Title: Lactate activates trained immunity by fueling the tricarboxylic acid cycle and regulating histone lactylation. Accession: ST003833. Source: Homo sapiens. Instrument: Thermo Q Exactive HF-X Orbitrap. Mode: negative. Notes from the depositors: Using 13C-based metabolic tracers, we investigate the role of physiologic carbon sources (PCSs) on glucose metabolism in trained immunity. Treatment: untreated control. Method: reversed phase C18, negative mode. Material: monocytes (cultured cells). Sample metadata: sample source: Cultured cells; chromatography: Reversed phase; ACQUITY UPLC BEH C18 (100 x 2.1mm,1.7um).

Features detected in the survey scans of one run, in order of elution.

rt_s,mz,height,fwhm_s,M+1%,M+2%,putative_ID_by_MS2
461,470.2229,2.5e4,5,29,7,
461,516.2377,3.2e4,7,29,6,
463,624.2997,2.0e4,4,34,-,
466,498.2904,2.0e4,4,27,-,
467,421.2219,2.6e4,6,-,-,
469,539.2635,2.1e4,9,27,-,
470,530.2802,2.0e4,4,31,-,
471,425.1042,7.3e4,4,31,5,
473,570.2497,2.0e4,9,-,-,
476,514.2851,3.5e6,3,30,5,
476,604.2556,4.2e4,3,25,6,
476,536.2668,2.4e4,3,34,-,
477,582.2740,1.9e5,3,28,5,
477,572.2454,3.7e4,3,25,36,
477,599.2638,2.5e4,3,22,-,
479,596.3227,4.1e4,6,32,6,
479,508.2691,2.7e4,6,20,-,
479,447.1987,2.1e4,4,21,-,
485,447.1355,3.0e4,4,24,-,
488,430.2280,6.0e4,3,23,4,
488,391.2498,3.5e4,9,-,-,
489,447.1988,7.4e4,6,-,-,
489,396.2014,2.1e4,6,-,-,
491,397.2251,2.3e4,3,21,-,
493,547.4407,2.0e4,4,31,-,
495,459.2035,3.7e4,3,27,5,
495,449.1748,2.2e4,3,28,34,
495,573.2686,2.2e4,9,17,-,
497,500.2429,4.4e4,9,24,6,
497,588.2964,2.3e4,9,-,-,
497,571.4422,2.0e4,4,45,7,
498,515.1859,2.7e4,6,26,-,
499,572.2653,7.6e4,9,-,-,
499,395.2450,4.0e4,4,22,4,
499,469.1807,2.2e4,6,-,-,
499,396.2014,2.1e4,6,20,-,
499,397.2246,5.6e4,3,24,-,
500,395.2004,2.5e4,9,-,-,
501,644.3240,7.2e4,7,33,6,
502,556.2705,2.2e5,9,29,5,
502,397.1093,2.6e5,4,30,3,
502,433.0859,2.2e4,4,32,35,
504,498.2904,1.3e5,3,26,4,
505,407.2813,8.6e4,3,25,3,
506,611.4749,2.6e4,3,41,10,
508,499.2856,3.8e4,3,28,6,
509,421.2243,6.9e4,4,26,3,
509,411.1953,6.5e4,4,23,-,
509,431.1850,3.5e4,4,26,-,
510,421.1562,2.1e4,3,19,33,
511,427.2111,4.7e4,9,28,6,
511,611.2874,3.0e4,4,-,-,
511,403.2112,6.2e4,3,20,-,
511,471.1986,2.1e4,4,25,-,
512,498.2904,2.1e5,3,28,5,
512,620.3241,2.4e4,4,34,-,
513,532.2688,3.2e4,4,29,5,
513,523.2685,6.0e4,5,26,6,
515,573.4577,2.4e4,5,-,-,
515,558.2863,2.0e4,19,-,-,
515,635.2872,1.4e5,10,32,7,
515,448.3078,2.3e4,3,-,-,
517,421.2242,1.9e5,3,25,4,
517,411.1954,1.4e5,3,24,32,
517,438.2142,2.2e4,3,23,-,
518,578.3120,2.8e4,4,27,15,
518,490.2584,2.0e4,4,27,-,
518,538.2582,2.7e4,4,27,-,
521,483.3125,4.9e4,3,33,4,
521,431.2036,2.9e4,3,20,-,
522,573.4577,4.8e4,3,36,7,
523,604.3275,2.8e4,4,35,7,
523,516.2739,3.6e4,3,28,5,
523,578.3120,2.0e4,4,32,91,
524,580.3276,1.5e5,4,29,6,
524,538.2582,1.2e5,3,28,-,
524,492.2740,1.0e5,4,22,4,
524,532.2688,3.6e4,8,34,-,
524,626.3134,3.4e4,3,36,-,
524,620.3240,3.0e4,7,27,7,
525,500.2426,2.2e4,7,23,-,
528,501.3012,1.3e5,3,27,4,
528,516.2739,9.8e4,4,28,6,
528,604.3274,7.1e4,4,27,-,
529,540.2738,6.7e5,6,29,5,C27H43NO8P-
529,628.3291,2.7e5,7,32,7,
529,556.2703,1.8e5,9,30,5,
529,644.3237,7.4e4,9,31,6,
529,608.2624,4.1e4,7,30,7,
529,403.2111,3.0e4,4,25,5,
530,625.4904,9.0e4,4,38,-,
530,429.1879,2.1e4,4,21,-,
532,501.1353,1.6e5,4,37,5,
534,599.4733,7.5e4,3,37,6,
535,635.2871,7.1e4,7,33,7,
535,583.3668,2.9e4,3,35,-,
537,613.4486,2.4e5,3,39,7,
537,405.2292,1.1e5,4,25,2,
537,499.1909,8.5e4,4,23,3,
537,453.1856,4.3e4,4,18,4,
537,395.1535,2.2e4,4,21,-,
537,627.5060,2.5e5,4,43,8,
537,431.2036,2.4e5,4,23,3,
537,421.1748,2.9e4,4,23,35,
537,395.2002,2.8e4,4,24,39,
537,521.1727,2.7e4,5,-,-,
537,567.1796,2.5e4,5,26,-,
537,591.4650,2.1e4,4,38,-,
537,427.2111,2.0e4,7,17,-,
539,527.3166,3.9e4,4,28,4,
540,431.2423,2.0e4,4,20,-,
541,413.2555,2.0e4,4,22,-,
541,575.4733,9.0e4,4,33,6,
541,494.2896,2.8e4,4,28,-,
542,629.3324,6.5e4,5,15,-,
542,485.3281,3.4e4,3,28,-,
543,542.2895,2.2e4,10,-,-,
544,547.1905,3.9e4,6,32,6,
544,411.2162,4.0e5,5,25,4,C23H32NaO5-
544,479.2035,1.1e5,5,23,4,
544,428.2064,5.7e4,4,25,2,
544,401.1874,5.4e4,5,25,31,
545,503.3167,4.3e4,3,26,4,
545,555.4470,4.6e4,3,37,-,
545,567.2595,2.8e4,3,26,-,
546,413.2554,5.8e4,4,21,-,
546,600.3631,2.2e4,3,29,-,
547,545.1726,2.7e4,4,23,-,
547,431.2424,2.5e4,4,27,-,
547,455.2038,2.1e5,4,24,3,
547,404.2064,1.2e5,3,21,3,
547,523.1907,7.5e4,4,25,7,
547,639.4656,5.0e4,3,40,9,
547,633.4952,3.5e4,4,49,10,
547,477.1855,2.9e4,4,25,-,
547,591.1794,2.8e4,4,30,-,
547,445.1748,2.3e4,4,25,28,
547,417.2289,2.6e4,3,18,-,
550,604.3274,7.1e4,4,31,5,
550,627.5060,6.2e4,8,42,-,
550,516.2738,6.0e4,4,25,4,
550,477.1984,5.3e4,24,-,-,
550,467.1696,2.6e4,30,-,-,
552,411.2161,1.4e5,4,-,-,
552,531.4456,2.5e4,3,31,-,
552,617.2765,2.1e4,4,31,8,
552,405.2293,2.8e5,5,23,3,
552,395.2003,6.8e4,6,23,31,
553,643.4465,2.6e4,4,39,-,
553,447.1445,6.2e4,5,18,4,
553,515.1316,2.9e4,4,26,-,
553,396.1471,2.1e4,5,17,-,
554,413.2317,6.6e4,11,28,4,
554,629.5219,4.6e4,4,45,7,
555,391.2532,6.0e4,35,-,-,
556,540.2739,2.4e5,4,28,4,C27H43NO8P-
556,628.3291,1.4e5,4,36,5,
556,601.4888,1.2e5,3,37,6,
557,538.2581,1.2e5,4,30,-,
557,421.2808,6.7e4,33,-,-,
557,481.2029,6.2e4,3,33,6,
557,626.3134,3.7e4,4,35,-,
558,529.3324,9.5e4,4,29,5,
558,617.2767,5.6e4,4,36,5,
558,393.2688,3.0e4,21,-,-,
558,649.4900,2.2e4,4,-,-,
558,542.2895,2.0e4,5,32,-,
558,455.2433,6.5e4,3,-,-,
558,471.2905,5.5e4,3,21,6,
558,455.2040,3.7e4,3,26,-,
559,481.2580,5.5e4,3,21,3,
559,585.3450,2.2e4,3,38,-,
561,505.2578,4.3e4,4,26,5,
561,421.2275,1.2e5,3,20,6,
561,397.2274,8.6e4,4,18,4,
562,536.2999,4.6e4,3,30,-,
562,484.3286,3.1e4,6,30,-,
563,411.2162,1.8e5,3,23,3,
563,540.2737,8.2e4,4,28,4,
563,479.2034,4.1e4,3,19,-,
563,419.3023,3.7e4,4,26,101,
563,409.2006,3.2e4,3,33,-,
563,391.2474,2.0e4,4,19,-,
563,581.4627,7.1e4,3,45,7,
563,441.2537,3.8e4,4,24,-,
563,415.2474,2.8e4,5,-,-,
564,512.3000,4.9e4,4,25,-,
564,601.4886,2.7e4,3,34,-,
565,431.2035,2.0e4,4,-,-,
566,619.2917,1.3e7,3,32,8,LPI 20:4; C29H49O12P [M-H]-
566,595.2910,2.5e6,4,32,6,LPI 18:2; C27H49O12P [M-H]-
566,627.5050,2.9e5,3,41,-,
566,481.2580,2.8e5,4,25,4,LPG 16:1; C22H43O9P [M-H]-
566,445.2224,2.1e5,32,17,38,
566,555.3496,1.7e5,3,30,5,
566,407.2923,7.6e4,3,22,3,
566,497.3062,6.4e4,4,31,-,
566,472.2413,6.2e4,14,17,-,
566,455.2921,4.9e4,3,-,-,
566,485.2794,2.6e4,4,23,-,
567,544.2688,8.3e4,4,-,-,
567,498.2635,4.1e4,3,-,-,
567,586.3178,2.7e4,4,35,-,
567,431.2923,2.3e4,2,-,-,
567,411.2515,2.0e4,53,-,-,
568,557.4629,8.3e4,4,34,-,
568,439.2026,3.3e4,4,22,18,
568,520.2688,3.0e4,3,-,-,
568,476.2789,2.9e4,4,31,-,
569,393.1726,6.4e4,5,18,-,
569,522.2632,4.3e4,4,-,-,
569,524.2790,3.0e4,6,-,-,
569,407.2445,2.7e4,7,33,-,
569,417.2867,2.4e4,8,29,-,
570,629.5214,6.7e4,4,37,-,
570,499.3078,2.2e4,5,-,-,
570,643.2914,2.3e6,5,34,7,LPI 22:6; C31H49O12P [M-H]-
570,434.2380,1.1e6,4,25,4,
570,486.2564,2.1e4,14,26,-,
571,619.2917,2.2e7,5,32,7,LPI 20:4; C29H49O12P [M-H]-
571,410.2379,5.8e5,5,24,2,
571,424.2480,2.7e4,5,24,-,
571,620.3337,2.2e4,5,-,-,
572,595.2907,4.2e6,5,29,6,LPI 18:2; C27H49O12P [M-H]-
572,555.2749,2.5e6,4,31,6,
572,568.2702,2.0e6,5,30,5,
572,512.3000,2.7e5,6,23,-,LPC 14:0; C22H46NO7P [M+HCOO]-
572,544.2688,2.0e5,5,26,-,C26H43NO9P-
572,590.2523,1.1e5,5,35,-,
572,586.3173,9.6e4,5,29,-,
572,498.2638,7.4e4,5,31,-,
574,578.2907,6.4e5,6,33,6,
574,531.2734,5.8e5,6,25,4,LPG 20:4; C26H45O9P [M-H]-
574,628.3284,2.2e5,6,36,-,
574,562.3171,2.1e5,6,30,-,LPC 18:3; C26H48NO7P [M+HCOO]-
574,552.2737,2.0e5,9,35,-,
574,522.2631,1.7e5,6,-,-,
574,610.3184,1.3e5,6,28,-,
574,604.3273,1.0e5,8,-,-,
574,459.2379,9.9e4,16,18,36,
574,520.2683,9.9e4,7,24,-,
574,554.2914,9.5e4,6,-,-,
574,474.2636,9.1e4,6,-,-,
574,507.2557,5.3e4,9,-,-,
574,623.2636,5.0e4,7,-,-,
574,582.2859,3.3e4,7,33,-,
574,626.3126,3.3e4,10,-,-,
574,459.2519,2.4e4,9,-,-,
574,601.4886,2.4e4,6,-,-,
576,507.2732,1.1e7,6,27,5,
576,575.2622,3.9e5,6,27,5,
576,469.2668,3.7e5,13,20,-,
576,645.5342,2.9e5,7,43,6,
576,634.3176,2.8e5,9,35,-,
576,566.2907,2.3e5,9,29,10,
576,423.2613,1.5e5,31,17,-,
576,643.2505,1.1e5,7,-,-,
576,481.2367,6.6e4,8,28,6,
576,530.2899,5.8e4,9,23,-,
576,528.2734,4.6e4,8,-,-,
576,483.2823,4.4e4,25,-,-,
576,421.2999,3.5e4,15,-,-,
576,452.2792,3.2e4,10,-,-,
576,427.2198,2.8e4,61,-,-,
576,625.4537,2.6e4,43,36,-,
576,610.2831,2.5e4,7,-,-,
578,645.3074,3.8e5,9,32,-,
578,435.2526,5.8e4,7,-,-,
578,542.2891,4.8e4,9,-,-,
578,436.2546,4.7e4,7,-,-,
578,594.2855,4.4e4,9,-,-,
580,495.2529,1.2e6,9,29,-,
580,450.2635,4.4e5,7,22,-,LPE 16:1; C21H42NO7P [M-H]-
580,405.2079,4.8e4,7,-,-,
580,433.2369,4.4e4,7,-,-,
581,538.3150,7.1e5,9,27,5,
581,592.2670,3.0e5,12,-,-,
581,471.2528,2.8e5,7,22,-,
581,433.2604,1.7e5,9,-,-,
581,557.2905,1.3e5,12,33,-,
581,570.2858,8.7e4,10,-,-,
581,486.3445,6.8e4,7,35,-,
581,412.2535,3.7e4,7,-,-,
581,524.2352,3.0e4,10,-,-,
581,524.3440,2.0e4,11,-,-,
583,509.2682,1.7e7,6,30,5,C27H42O7P-
583,461.2684,3.8e6,8,24,-,C23H42O7P-
583,571.2905,2.0e6,6,-,-,LPI 16:0; C25H49O12P [M-H]-
583,621.3073,1.2e6,5,30,-,LPI 20:3; C29H51O12P [M-H]-
583,447.2528,1.1e6,5,-,-,
583,632.3227,7.4e5,6,29,-,
583,629.5210,2.8e5,8,-,-,
583,608.3216,2.4e5,6,31,-,
583,546.2846,6.5e4,8,-,-,
583,640.3291,6.0e4,10,-,-,
583,638.3343,4.2e4,7,-,-,
583,410.3113,2.4e4,8,-,-,
584,533.2885,2.3e5,10,28,-,
584,594.3432,1.5e5,10,-,-,
584,580.3062,1.5e5,10,37,-,
584,509.3076,3.4e4,12,-,-,
586,524.2784,5.9e7,6,31,6,
586,612.3334,5.1e7,6,35,8,LPC 22:6; C30H50NO7P [M+HCOO]-
586,483.2737,1.1e7,6,25,31,LPG 16:0; C22H45O9P [M-H]-
586,552.3099,2.1e6,6,30,5,C29H47NO7P-
586,580.3274,3.5e5,6,36,-,C27H51NO10P-
586,506.2898,8.9e4,5,-,-,
586,529.2806,8.6e4,10,-,-,
586,568.3057,8.6e4,6,31,-,
586,536.2765,5.1e4,5,-,-,
586,603.2937,4.4e4,8,-,-,
586,438.2642,3.1e4,6,-,-,
588,588.3323,2.7e7,6,32,7,LPC 20:4; C28H50NO7P [M+HCOO]-
588,500.2791,2.0e7,5,28,5,
588,476.2792,1.4e7,5,26,4,LPE 18:2; C23H44NO7P [M-H]-
588,528.3097,1.2e6,6,29,6,C27H47NO7P-
588,633.4947,3.3e5,5,43,-,
588,526.3142,2.6e5,5,-,-,
588,538.2942,1.6e5,6,32,-,
588,594.3213,1.1e5,8,26,-,
588,480.2739,7.3e4,12,-,-,
588,608.3593,5.7e4,8,-,-,
588,553.2579,3.7e4,10,-,-,
588,497.2677,3.4e4,10,-,-,
588,559.4783,3.1e4,13,-,-,
588,570.3223,2.4e4,8,-,-,
588,592.2916,2.2e4,12,-,-,
588,488.2783,2.0e4,8,-,-,
589,564.3324,1.8e7,7,31,6,LPC 18:2; C26H50NO7P [M+HCOO]-
589,597.3061,1.1e6,5,30,-,LPI 18:1; C27H51O12P [M-H]-
589,504.3105,8.1e5,7,26,-,
589,609.4954,5.7e5,5,42,8,
589,632.3211,3.9e5,5,29,-,C28H52NNaO11P-
589,514.2945,2.5e5,7,30,-,
589,522.2846,1.5e5,7,25,-,LPS 18:1; C24H46NO9P [M-H]-
589,494.2902,1.0e5,10,-,-,
589,592.3273,1.0e5,12,-,-,
589,562.3168,7.8e4,10,-,-,
589,544.2664,7.3e4,12,-,-,
589,409.2373,5.6e4,5,-,-,
589,509.3088,3.7e4,17,-,-,
589,648.3539,3.6e4,8,-,-,
589,425.2582,2.3e4,14,-,-,
591,509.2890,6.1e6,5,27,8,
591,645.5345,3.7e5,9,41,-,
591,405.2687,3.6e5,10,19,-,
591,606.3427,2.5e5,7,33,-,
591,647.3234,2.0e5,7,-,-,
591,532.3052,1.5e5,7,-,-,
591,450.2637,8.5e4,5,-,-,
591,424.2648,3.1e4,17,-,-,
593,552.3307,1.8e5,7,-,-,
593,490.2818,1.5e5,7,18,-,
593,464.2790,1.4e5,7,-,-,
593,423.2527,1.3e5,5,-,-,
593,572.3011,8.3e4,7,-,-,
593,559.3067,3.6e4,7,-,-,
593,588.4687,3.2e4,12,30,-,
593,529.3038,2.8e4,11,-,-,
595,614.3495,3.0e6,11,34,7,LPC 22:5; C30H52NO7P [M+HCOO]-
595,584.3224,4.0e5,7,28,5,
595,481.3331,1.6e5,6,-,-,
595,554.3272,1.3e5,11,28,-,
595,594.2830,9.8e4,7,28,-,
595,520.3054,9.3e4,7,-,-,
595,623.3231,5.4e4,7,-,-,
595,586.3114,4.8e4,7,-,-,
595,417.2852,3.4e4,5,-,-,
595,391.2268,3.4e4,7,-,-,
595,435.2526,2.2e4,9,-,-,
596,437.2685,2.0e6,7,24,3,C21H42O7P-
596,395.2213,1.7e6,5,-,-,
596,473.2833,1.3e6,7,31,-,C28H42O4P-
596,502.2948,4.6e5,7,27,5,LPE 20:3; C25H46NO7P [M-H]-
596,497.2892,2.1e5,5,-,-,
596,445.2225,1.7e5,11,-,-,
596,469.2126,2.9e4,38,-,-,
596,548.2990,2.5e4,11,-,-,
598,452.2791,1.9e7,5,24,4,
598,526.2947,5.7e6,11,31,5,LPE 22:5; C27H46NO7P [M-H]-
598,460.2839,2.2e6,5,24,3,
598,590.3480,8.8e5,7,33,6,LPC 20:3; C28H52NO7P [M+HCOO]-
598,535.3047,6.2e5,9,30,4,LPG 20:2; C26H49O9P [M-H]-
598,393.2420,4.5e5,5,-,-,C19H38O6P-
598,520.2667,1.9e5,7,18,-,
598,449.2687,1.4e5,7,-,-,
598,546.3196,7.4e4,7,-,-,
598,640.3495,5.4e4,7,-,-,
598,467.2784,4.5e4,11,-,-,
598,417.2421,4.1e4,9,-,-,
598,530.2886,3.3e4,7,-,-,
598,530.3261,3.2e4,7,-,-,
598,632.3600,2.6e4,14,-,-,
598,496.3052,2.1e4,12,-,-,
600,540.3307,4.5e7,7,28,6,
600,480.3103,2.3e6,7,23,3,
600,610.3395,3.4e5,7,32,-,C28H53NO11P-
600,489.2784,3.1e5,5,-,-,
600,631.4777,2.5e5,7,50,-,
600,447.2766,1.4e5,7,-,-,
